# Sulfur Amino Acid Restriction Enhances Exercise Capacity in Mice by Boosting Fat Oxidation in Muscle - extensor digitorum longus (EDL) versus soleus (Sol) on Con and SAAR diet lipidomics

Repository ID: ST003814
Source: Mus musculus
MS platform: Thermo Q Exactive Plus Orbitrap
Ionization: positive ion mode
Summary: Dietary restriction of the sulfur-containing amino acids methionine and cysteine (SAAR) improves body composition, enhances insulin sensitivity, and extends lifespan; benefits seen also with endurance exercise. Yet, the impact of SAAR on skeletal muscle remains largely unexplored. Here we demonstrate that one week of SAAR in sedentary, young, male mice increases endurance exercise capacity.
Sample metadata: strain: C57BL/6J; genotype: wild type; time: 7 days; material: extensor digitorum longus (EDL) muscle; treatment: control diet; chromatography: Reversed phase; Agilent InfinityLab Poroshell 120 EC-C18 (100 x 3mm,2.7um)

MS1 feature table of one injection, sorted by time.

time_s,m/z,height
939,551.306,1.6e6
939,836.593,9.7e5
939,549.487,8.2e5
939,864.646,7.9e5
939,841.650,5.6e5
939,633.401,5.3e5
939,767.555,5.1e5
939,695.499,4.8e5
939,701.409,4.7e5
939,794.584,4.7e5
939,648.428,4.0e5
939,661.819,3.9e5
939,737.180,3.7e5
940,751.216,6.9e5
940,794.610,4.9e5
940,791.555,4.8e5
940,819.693,3.8e5
940,788.520,3.4e5
942,499.260,1.7e6
942,790.572,1.6e6
942,663.906,1.4e6
942,387.135,1.4e6
942,664.999,1.3e6
942,555.323,1.1e6
942,608.379,1.0e6
942,850.674,9.5e5
942,496.233,9.0e5
942,749.536,8.6e5
942,679.911,5.7e5
942,850.608,5.5e5
942,739.524,5.3e5
942,681.044,5.3e5
942,311.104,4.9e5
942,763.896,4.6e5
942,750.902,4.3e5
942,735.905,4.1e5
942,311.257,3.9e5
942,765.243,3.9e5
942,761.500,3.8e5
942,479.200,3.8e5
942,871.647,3.7e5
942,786.520,3.7e5
943,363.171,1.3e6
943,443.197,1.2e6
943,800.536,1.1e6
943,801.532,9.0e5
943,808.584,7.0e5
943,837.597,5.9e5
943,749.909,5.0e5
943,647.418,4.7e5
943,611.385,4.3e5
943,765.251,4.1e5
943,664.652,2.1e5
944,774.635,1.1e6
944,694.493,1.0e6
944,939.847,5.7e5
944,711.519,5.5e5
946,790.552,8.7e5
946,749.899,6.2e5
946,751.207,5.9e5
946,892.693,5.1e5
946,569.569,5.1e5
946,818.583,5.0e5
946,920.724,5.0e5
946,964.780,3.4e5
946,663.205,2.1e5
946,795.586,1.9e5
947,793.608,1.5e6
947,804.568,1.2e6
947,738.521,9.1e5
947,789.531,6.0e5
947,740.554,5.5e5
947,787.515,4.9e5
947,775.515,2.8e5
947,766.255,2.8e5
949,782.648,1.6e6
949,790.630,1.3e6
949,523.435,6.5e5
949,822.599,5.5e5
949,454.367,5.0e5
949,817.562,4.2e5
949,864.626,2.7e5
950,806.619,5.2e5
950,798.571,3.9e5
950,637.624,3.9e5
950,921.727,2.3e5
950,811.604,2.2e5
951,822.641,1.5e6
951,667.613,9.5e5
951,665.595,6.7e5
951,699.604,5.0e5
951,310.310,4.8e5
951,688.633,3.0e5
951,851.612,2.9e5
951,684.575,2.7e5
951,965.783,2.2e5
951,311.236,2.2e5
951,468.389,2.0e5
953,686.571,1.1e6
953,562.555,9.7e5
953,568.566,9.1e5
953,985.881,7.8e5
953,702.320,6.5e5
953,808.665,4.5e5
953,679.469,3.3e5
953,539.446,2.6e5
953,385.273,2.6e5
953,641.598,2.5e5
953,589.555,2.2e5
953,792.589,2.2e5
953,602.547,2.1e5
953,495.440,2.1e5
953,518.529,2.0e5
953,708.577,2.0e5
954,844.644,1.7e6
954,779.443,8.7e5
954,664.670,8.1e5
954,572.524,7.3e5
954,282.279,5.3e5
954,828.649,5.1e5
954,493.498,3.6e5
954,732.554,2.9e5
954,926.723,2.9e5
954,866.662,2.7e5
954,537.488,2.6e5
954,684.639,2.5e5
954,754.718,2.3e5
956,638.656,9.1e5
956,666.686,7.5e5
956,593.514,4.1e5
956,849.599,4.0e5
956,663.639,2.1e5
957,692.618,1.6e6
957,652.672,1.5e6
957,710.592,1.3e6
957,337.273,9.3e5
957,638.572,8.9e5
957,802.571,5.4e5
957,848.653,5.1e5
957,838.629,4.3e5
957,714.659,3.5e5
957,715.548,3.3e5
957,639.495,3.2e5
957,740.705,2.1e5
957,693.566,1.9e5
957,944.754,1.9e5
958,575.503,1.6e6
958,774.317,5.9e5
958,814.283,5.0e5
958,823.247,3.0e5
958,860.745,2.3e5
958,786.252,2.3e5
958,837.263,2.1e5
958,465.264,2.1e5
958,590.550,2.0e5
958,680.618,1.9e5
960,689.511,9.7e5
960,641.303,8.6e5
960,766.634,6.3e5
960,677.469,6.2e5
960,480.514,6.2e5
960,839.699,4.7e5
960,748.585,3.0e5
960,413.266,3.0e5
960,479.482,2.7e5
960,764.761,2.3e5
960,811.666,2.2e5
961,806.647,1.1e6
961,507.441,4.4e5
961,782.607,4.1e5
961,766.655,3.5e5
961,712.586,2.9e5
961,491.392,2.4e5
961,515.338,2.0e5
961,791.690,2.0e5
963,688.587,3.9e5
963,837.682,3.0e5
963,734.738,2.8e5
963,833.709,2.8e5
963,735.575,2.4e5
963,762.623,2.1e5
963,804.816,2.0e5
964,759.672,1.6e6
964,826.571,1.3e6
964,665.511,1.1e6
964,598.540,1.0e6
964,670.337,6.8e5
964,742.635,6.0e5
964,339.289,5.7e5
964,643.530,4.6e5
964,743.677,4.3e5
964,360.323,2.9e5
964,846.729,2.6e5
964,798.691,2.3e5
964,445.367,2.1e5
964,919.879,2.0e5
965,823.665,1.7e6
965,641.511,1.3e6
965,842.663,7.9e5
965,792.670,7.6e5
